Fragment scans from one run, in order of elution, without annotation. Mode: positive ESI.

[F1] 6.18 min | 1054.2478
Ion m/z: 358.1700, 437.1884, 359.1715, 471.2607, 642.8615, 306.1113, 324.0848, 252.1388, 337.1946, 438.1923, 334.1172, 820.3079, 876.0826, 230.1137
Relative: 100, 38, 36, 27, 18, 18, 17, 16, 16, 16, 15, 14, 14, 14

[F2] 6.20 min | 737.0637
Ion m/z: 437.1913, 184.0735, 438.1949, 136.0770, 226.0784, 318.3224, 403.2061, 264.8622, 155.0859, 281.1439, 161.0877, 515.9892, 86.0977, 419.2312
Relative: 100, 53, 37, 29, 27, 27, 23, 21, 20, 20, 19, 19, 18, 18

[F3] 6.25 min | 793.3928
Ion m/z: 437.1945, 438.1992, 184.0741, 224.1016, 605.5524, 372.2280, 277.1231, 516.3108, 104.1083, 188.1275, 605.6061, 146.9781, 423.0571, 186.0745
Relative: 100, 24, 13, 12, 11, 11, 11, 10, 9, 9, 9, 9, 9, 9

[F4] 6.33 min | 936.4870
Ion m/z: 337.2730, 338.2758, 522.2814, 437.1923, 260.0467, 523.2903, 302.0872, 518.3127, 339.2777, 263.2277, 266.0281, 279.1157, 646.1835, 167.0807
Relative: 100, 29, 14, 8, 6, 5, 5, 5, 4, 4, 4, 4, 4, 3

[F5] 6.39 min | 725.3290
Ion m/z: 437.1913, 311.1244, 438.1938, 312.1286, 311.2491, 625.2474, 155.0931, 239.1233, 274.0999, 337.2752, 129.0992, 153.8504, 197.1238, 185.0806
Relative: 100, 71, 28, 21, 12, 10, 9, 9, 9, 9, 9, 9, 9, 8

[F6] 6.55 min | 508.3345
Ion m/z: 184.0716, 185.0860, 337.2693, 303.1451, 437.1935, 116.0013, 393.2068, 110.0734, 245.1553, 199.1441, 207.0078, 244.8659, 395.4806, 397.2180
Relative: 100, 11, 11, 11, 10, 9, 9, 9, 9, 9, 9, 9, 8, 8

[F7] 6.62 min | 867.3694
Ion m/z: 453.1660, 454.1711, 455.1663, 451.2047, 438.1985, 131.0626, 528.2888, 332.1687, 437.1933, 567.3333, 415.2101, 314.2810, 347.1597, 381.1553
Relative: 100, 37, 21, 10, 9, 8, 8, 7, 7, 7, 7, 7, 7, 7

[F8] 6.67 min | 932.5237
Ion m/z: 518.3183, 519.3184, 437.1900, 339.2844, 417.2255, 459.2506, 153.1655, 518.8322, 549.2220, 808.6660, 146.9910, 461.2657, 701.3620, 423.7967
Relative: 100, 22, 20, 10, 10, 10, 7, 7, 7, 6, 6, 6, 6, 6

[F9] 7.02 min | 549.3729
Ion m/z: 184.0729, 186.0772, 133.0662, 185.0740, 509.2611, 460.2255, 135.0034, 146.9829, 237.7697, 98.9845, 213.1012, 265.2504, 339.2903, 147.9872
Relative: 100, 27, 21, 20, 20, 18, 17, 15, 15, 15, 14, 14, 14, 14

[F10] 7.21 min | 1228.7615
Ion m/z: 366.1386, 367.1416, 528.1871, 520.5028, 104.1043, 690.2640, 844.6130, 138.0566, 169.0677, 683.5677, 302.1770, 862.6152, 530.2013, 772.6831
Relative: 100, 33, 19, 17, 14, 11, 10, 9, 9, 8, 8, 8, 8, 8

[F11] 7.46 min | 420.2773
Ion m/z: 420.2773, 127.0326, 293.1310, 112.0489, 405.7216, 226.9763, 321.1427, 98.9844, 171.0609, 292.1301, 292.3505, 294.1411, 156.0799, 112.0931
Relative: 100, 46, 44, 23, 19, 19, 19, 18, 18, 18, 18, 18, 17, 16

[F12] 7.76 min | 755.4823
Ion m/z: 184.0721, 514.4531, 697.5234, 638.4456, 337.2739, 699.5356, 573.4840, 146.9804, 698.5171, 639.4565, 614.5482, 638.5344, 138.0560, 366.1697
Relative: 100, 60, 57, 55, 34, 29, 26, 21, 19, 19, 16, 14, 14, 14

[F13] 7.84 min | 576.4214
Ion m/z: 576.4137, 184.0745, 319.2544, 348.2427, 151.1502, 374.2291, 135.1150, 388.0995, 121.1071, 499.2790, 210.0797, 404.4250, 140.0676, 422.4351
Relative: 100, 27, 26, 23, 23, 22, 21, 20, 20, 19, 17, 17, 17, 16

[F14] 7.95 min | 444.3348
Ion m/z: 444.3355, 389.3100, 219.0151, 240.7677, 335.2703, 357.2287, 421.9862, 302.9408, 260.7241, 236.9978, 248.7415, 289.0224, 442.2833, 295.1068
Relative: 100, 23, 22, 20, 19, 19, 19, 18, 17, 17, 17, 16, 15, 15

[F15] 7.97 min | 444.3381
Ion m/z: 444.3379, 253.1469, 301.1387, 125.0678, 140.0673, 389.1609, 196.1314, 437.1018, 63.9597, 119.0853, 177.9593, 104.0088, 197.1014, 343.1821
Relative: 100, 21, 18, 18, 17, 17, 15, 15, 15, 15, 14, 13, 13, 13

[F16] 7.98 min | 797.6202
Ion m/z: 184.0734, 797.6286, 366.1380, 698.5250, 367.1411, 697.5173, 794.5945, 521.5240, 755.4680, 421.2310, 186.0825, 667.1748, 520.5052, 135.0016
Relative: 100, 42, 30, 23, 23, 23, 18, 17, 14, 14, 13, 13, 13, 13

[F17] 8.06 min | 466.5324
Ion m/z: 466.5315, 160.0360, 255.0575, 260.1688, 460.3997, 338.1004, 242.2765, 306.1181, 218.2301, 258.8271, 295.0963, 120.0808, 249.9560, 361.1276
Relative: 100, 8, 7, 7, 6, 6, 6, 6, 6, 6, 6, 5, 5, 5

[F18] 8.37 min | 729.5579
Ion m/z: 184.0718, 589.5562, 725.5514, 726.5560, 339.2865, 666.4816, 724.5414, 392.2911, 466.5377, 60.8988, 358.1315, 727.5508, 313.2764, 337.2755
Relative: 100, 36, 35, 27, 21, 20, 17, 16, 16, 15, 14, 14, 14, 13

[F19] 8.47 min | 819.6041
Ion m/z: 184.0729, 146.9816, 186.0790, 759.5143, 816.5701, 195.1335, 819.6023, 635.5369, 760.5172, 759.5648, 109.1017, 664.4543, 665.4702, 639.4938
Relative: 100, 35, 16, 14, 13, 13, 12, 12, 11, 11, 11, 10, 10, 10

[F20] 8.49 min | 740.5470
Ion m/z: 184.0717, 740.5494, 681.4800, 697.5247, 682.4880, 185.0750, 679.4246, 245.1429, 103.0744, 331.1230, 494.7671, 681.4122, 634.3775, 146.9798
Relative: 100, 26, 21, 21, 18, 17, 17, 15, 14, 14, 14, 13, 13, 13

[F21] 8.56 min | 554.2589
Ion m/z: 554.2543, 419.1802, 119.0877, 84.0806, 133.0641, 259.0996, 327.1992, 220.0876, 380.2330, 148.9999, 264.3093, 373.0457, 476.3486, 421.1970
Relative: 100, 38, 37, 30, 29, 28, 27, 26, 26, 25, 25, 25, 25, 24

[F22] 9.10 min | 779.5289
Ion m/z: 184.0737, 146.9816, 599.4910, 723.4964, 652.4619, 389.3012, 711.5425, 600.4938, 639.5801, 577.5190, 307.2938, 185.0778, 776.6459, 528.4839
Relative: 100, 25, 22, 16, 15, 14, 10, 9, 9, 9, 8, 8, 7, 6

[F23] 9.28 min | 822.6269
Ion m/z: 184.0723, 711.5621, 818.6072, 86.0953, 820.6067, 761.4759, 635.5247, 181.0383, 387.2852, 628.5181, 734.4700, 668.3108, 762.5433, 756.5524
Relative: 100, 15, 10, 10, 9, 8, 8, 7, 7, 7, 6, 6, 6, 6

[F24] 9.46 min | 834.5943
Ion m/z: 184.0738, 834.5858, 775.5308, 832.5902, 261.0708, 651.5223, 653.6219, 185.0767, 630.3477, 207.9975, 746.4780, 652.5327, 134.0264, 768.6037
Relative: 100, 25, 23, 19, 18, 17, 17, 16, 14, 13, 13, 13, 12, 11

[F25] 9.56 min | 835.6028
Ion m/z: 184.0724, 775.5075, 146.9796, 185.0792, 492.4743, 264.2680, 651.5328, 361.2672, 767.5844, 654.6135, 207.9962, 773.5146, 552.9431, 86.0977
Relative: 100, 34, 32, 25, 23, 22, 18, 18, 17, 17, 17, 16, 16, 15

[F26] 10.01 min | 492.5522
Ion m/z: 492.5502, 184.8836, 307.1077, 135.0019, 359.1595, 124.0852, 162.0445, 97.1010, 253.0368, 304.9897, 490.5324, 160.0390, 321.2148, 138.1264
Relative: 100, 20, 16, 15, 14, 14, 14, 14, 13, 13, 13, 12, 12, 12

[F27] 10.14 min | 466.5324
Ion m/z: 466.5317, 242.2847, 184.8920, 148.0356, 121.0961, 124.0850, 178.8755, 464.0788, 126.0860, 176.0948, 447.2935, 134.0242, 115.0889, 243.2852
Relative: 100, 13, 7, 6, 6, 6, 6, 6, 5, 5, 5, 5, 5, 5

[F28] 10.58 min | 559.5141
Ion m/z: 559.5120, 158.9617, 391.1934, 337.1606, 225.1045, 167.0490, 313.2793, 150.1003, 153.0568, 303.1195, 428.5229, 105.0022, 296.7299, 200.1010
Relative: 100, 4, 3, 3, 3, 3, 3, 2, 2, 2, 2, 2, 2, 2

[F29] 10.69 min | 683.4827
Ion m/z: 615.4966, 429.0892, 239.0986, 359.0264, 225.0409, 616.4991, 360.0334, 355.0694, 361.0252, 431.0881, 430.0953, 223.1621, 176.0710, 402.1938
Relative: 100, 60, 35, 33, 26, 26, 20, 17, 16, 16, 16, 15, 15, 14

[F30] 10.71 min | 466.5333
Ion m/z: 466.5294, 242.2805, 214.2515, 409.1922, 134.0170, 133.9917, 446.4816, 365.3899, 227.2517, 135.0038, 301.0094, 98.9823, 162.0414, 241.2519
Relative: 100, 16, 15, 13, 13, 13, 12, 11, 11, 11, 11, 11, 10, 10

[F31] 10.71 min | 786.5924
Ion m/z: 184.0715, 615.4955, 647.4937, 786.5944, 164.0085, 784.4811, 104.1121, 284.2915, 605.4092, 124.9974, 138.0885, 219.1236, 120.9668, 312.2911
Relative: 100, 19, 15, 14, 14, 13, 8, 8, 7, 7, 7, 7, 7, 7

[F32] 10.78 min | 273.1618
Ion m/z: 148.0896, 230.1387, 172.0847, 178.0737, 175.0656, 176.1320, 147.0781, 150.1037, 107.0620, 106.0688, 149.0738, 176.0924, 214.0951, 216.1185
Relative: 100, 72, 26, 19, 18, 18, 17, 17, 17, 17, 17, 16, 15, 15

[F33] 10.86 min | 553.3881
Ion m/z: 313.1793, 550.6274, 551.6282, 553.3837, 314.1842, 270.3130, 219.2066, 495.5626, 284.2905, 270.2849, 133.0755, 166.1005, 433.2706, 467.5171
Relative: 100, 70, 53, 29, 28, 26, 15, 14, 14, 13, 13, 13, 13, 12

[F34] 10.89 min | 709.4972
Ion m/z: 641.5112, 642.5173, 643.5209, 359.2514, 642.5778, 184.0738, 303.2301, 451.3941, 177.1094, 339.2781, 309.2852, 353.6538, 126.0727, 337.2758
Relative: 100, 53, 13, 10, 9, 9, 8, 7, 7, 6, 6, 6, 6, 5

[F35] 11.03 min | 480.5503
Ion m/z: 480.5499, 355.1069, 432.3706, 454.8188, 213.0440, 252.8667, 149.1290, 85.1011, 227.1991, 243.1528, 194.1219, 464.5105, 283.1062, 420.3400
Relative: 100, 10, 10, 9, 9, 9, 9, 9, 9, 8, 8, 8, 8, 8

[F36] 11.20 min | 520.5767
Ion m/z: 520.5715, 268.2943, 506.5230, 174.0669, 266.2843, 271.3157, 135.1173, 381.3282, 518.5699, 256.2595, 97.1028, 272.3259, 338.1084, 123.0840
Relative: 100, 31, 30, 25, 25, 24, 23, 22, 22, 22, 21, 21, 20, 20

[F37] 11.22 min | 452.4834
Ion m/z: 452.4833, 228.2314, 200.2011, 348.1473, 190.0827, 116.1089, 257.2597, 106.0629, 239.8873, 219.2102, 436.2025, 160.0343, 137.1309, 284.3006
Relative: 100, 16, 12, 11, 11, 11, 10, 10, 10, 10, 9, 9, 8, 8

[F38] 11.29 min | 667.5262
Ion m/z: 667.5257, 117.0939, 564.3654, 530.9805, 593.5986, 127.0837, 187.1312, 288.3003, 232.2120, 325.9889, 659.6244, 171.1135, 547.5248, 362.2934
Relative: 100, 19, 15, 14, 14, 14, 14, 14, 13, 13, 13, 13, 13, 12

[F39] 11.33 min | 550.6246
Ion m/z: 550.6276, 535.5618, 285.2905, 495.5658, 365.1632, 496.5602, 271.2054, 383.0410, 491.2543, 270.2765, 228.2275, 425.1989, 337.2138, 79.9707
Relative: 100, 26, 24, 20, 16, 16, 15, 15, 15, 15, 14, 14, 14, 14

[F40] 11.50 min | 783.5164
Ion m/z: 184.0713, 666.4790, 725.5524, 726.5583, 542.4919, 185.0781, 667.5325, 745.4731, 542.5625, 543.4915, 95.0898, 186.0718, 668.4848, 448.8546
Relative: 100, 50, 35, 35, 22, 21, 17, 16, 16, 16, 15, 15, 15, 14

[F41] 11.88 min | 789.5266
Ion m/z: 184.0712, 666.4863, 667.5215, 725.5564, 605.5463, 669.5306, 120.9647, 183.8744, 339.3277, 651.5528, 451.9444, 613.5740, 731.5391, 146.9858
Relative: 100, 31, 24, 20, 15, 14, 14, 13, 13, 13, 13, 13, 12, 12

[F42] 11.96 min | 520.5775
Ion m/z: 520.5775, 518.5561, 298.3388, 135.0004, 85.0987, 158.9614, 236.9851, 104.0046, 268.3017, 133.0867, 273.0178, 144.0833, 178.0094, 220.9193
Relative: 100, 36, 31, 24, 19, 18, 18, 17, 17, 17, 16, 16, 16, 15

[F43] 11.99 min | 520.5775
Ion m/z: 520.5782, 270.3112, 518.5647, 202.0322, 196.0252, 379.9795, 271.3154, 365.1349, 213.1557, 518.4465, 268.3007, 294.9968, 188.1187, 517.3608
Relative: 100, 19, 15, 13, 12, 12, 12, 11, 11, 11, 11, 11, 10, 10

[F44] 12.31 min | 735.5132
Ion m/z: 667.5269, 668.5261, 669.5251, 185.0821, 184.0777, 655.6628, 631.3725, 733.5425, 329.2521, 665.8110, 191.0070, 577.4027, 230.0177, 597.4694
Relative: 100, 44, 19, 11, 11, 11, 10, 10, 9, 9, 9, 8, 8, 8

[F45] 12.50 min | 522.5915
Ion m/z: 520.5826, 522.5887, 482.3405, 104.0128, 171.9981, 254.2761, 85.0988, 270.3105, 282.3091, 284.2966, 245.1736, 506.5264, 148.9413, 440.1741
Relative: 100, 76, 12, 11, 11, 11, 10, 10, 10, 10, 9, 9, 9, 9

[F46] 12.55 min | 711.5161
Ion m/z: 643.5302, 644.5290, 607.3826, 663.4558, 551.3257, 496.2651, 645.5307, 495.2581, 370.0232, 610.3821, 552.3291, 348.1878, 592.4924, 664.4679
Relative: 100, 41, 38, 31, 29, 25, 21, 17, 16, 16, 16, 15, 15, 15

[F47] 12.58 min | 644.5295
Ion m/z: 644.5264, 374.1519, 287.2273, 226.9645, 211.2104, 177.1118, 216.9226, 269.2247, 87.0501, 107.9688, 558.3825, 135.0017, 184.2162, 352.8949
Relative: 100, 99, 86, 85, 82, 81, 79, 78, 76, 76, 72, 64, 64, 64

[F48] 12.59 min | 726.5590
Ion m/z: 685.4329, 542.4901, 666.4842, 667.4837, 543.4943, 146.9813, 686.4359, 726.5510, 668.5095, 520.5093, 666.5621, 669.4913, 544.4954, 495.5672
Relative: 100, 95, 70, 50, 43, 34, 29, 27, 12, 11, 10, 10, 8, 8

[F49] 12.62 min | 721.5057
Ion m/z: 666.4799, 542.4908, 685.4343, 607.3915, 542.5737, 468.0201, 664.4542, 666.5668, 543.5726, 86.0965, 406.9042, 663.4537, 303.2560, 497.9958
Relative: 100, 74, 33, 24, 19, 17, 16, 15, 14, 14, 14, 14, 14, 13

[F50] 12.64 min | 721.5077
Ion m/z: 542.4918, 666.4827, 685.4302, 667.4796, 663.4515, 607.3837, 87.0504, 278.7379, 543.4921, 146.9784, 199.1729, 591.4975, 83.0830, 184.0684
Relative: 100, 57, 45, 23, 20, 19, 17, 16, 15, 15, 15, 14, 14, 14

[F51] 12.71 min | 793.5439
Ion m/z: 666.4802, 725.5566, 130.0985, 667.4973, 184.0721, 726.5569, 668.4808, 542.4846, 753.4802, 420.8972, 643.5216, 135.0873, 190.0192, 354.8998
Relative: 100, 92, 54, 46, 40, 29, 28, 27, 26, 21, 20, 20, 20, 19

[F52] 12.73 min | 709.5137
Ion m/z: 607.3918, 551.3291, 663.4561, 184.0732, 608.3982, 496.2633, 552.3322, 664.4554, 495.2660, 643.5316, 665.4575, 644.5221, 158.9697, 185.0767
Relative: 100, 85, 64, 64, 53, 50, 49, 45, 44, 43, 30, 28, 26, 19

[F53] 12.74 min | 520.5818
Ion m/z: 520.5792, 226.9502, 236.2341, 135.0021, 418.9711, 270.3160, 199.9985, 218.9276, 211.9918, 454.1020, 122.0213, 378.1936, 184.8865, 430.2851
Relative: 100, 20, 16, 16, 15, 15, 14, 13, 13, 13, 12, 12, 12, 11

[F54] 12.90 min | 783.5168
Ion m/z: 124.0869, 184.0736, 725.5539, 542.4919, 543.5011, 726.5581, 125.0836, 666.4835, 226.9501, 645.5396, 668.5141, 644.5264, 185.0758, 667.4900
Relative: 100, 77, 43, 40, 29, 27, 23, 23, 20, 19, 19, 19, 16, 16

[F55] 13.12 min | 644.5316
Ion m/z: 644.5318, 339.2862, 361.2764, 90.9738, 603.2673, 175.0971, 126.1065, 176.0743, 145.9225, 167.0966, 309.2196, 389.3077, 585.4090, 638.7382
Relative: 100, 34, 25, 20, 20, 19, 18, 18, 17, 17, 17, 16, 16, 15

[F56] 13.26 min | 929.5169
Ion m/z: 725.5523, 726.5536, 184.0696, 667.5020, 666.4800, 727.5635, 542.4712, 793.5397, 653.5588, 233.1667, 86.0994, 485.9892, 490.1085, 104.1103
Relative: 100, 61, 29, 18, 18, 12, 8, 8, 8, 7, 7, 7, 6, 6

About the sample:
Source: Homo sapiens
Acquired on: maXis
Run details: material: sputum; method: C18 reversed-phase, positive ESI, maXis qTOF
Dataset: Cross Sectional CF Sputum Samples
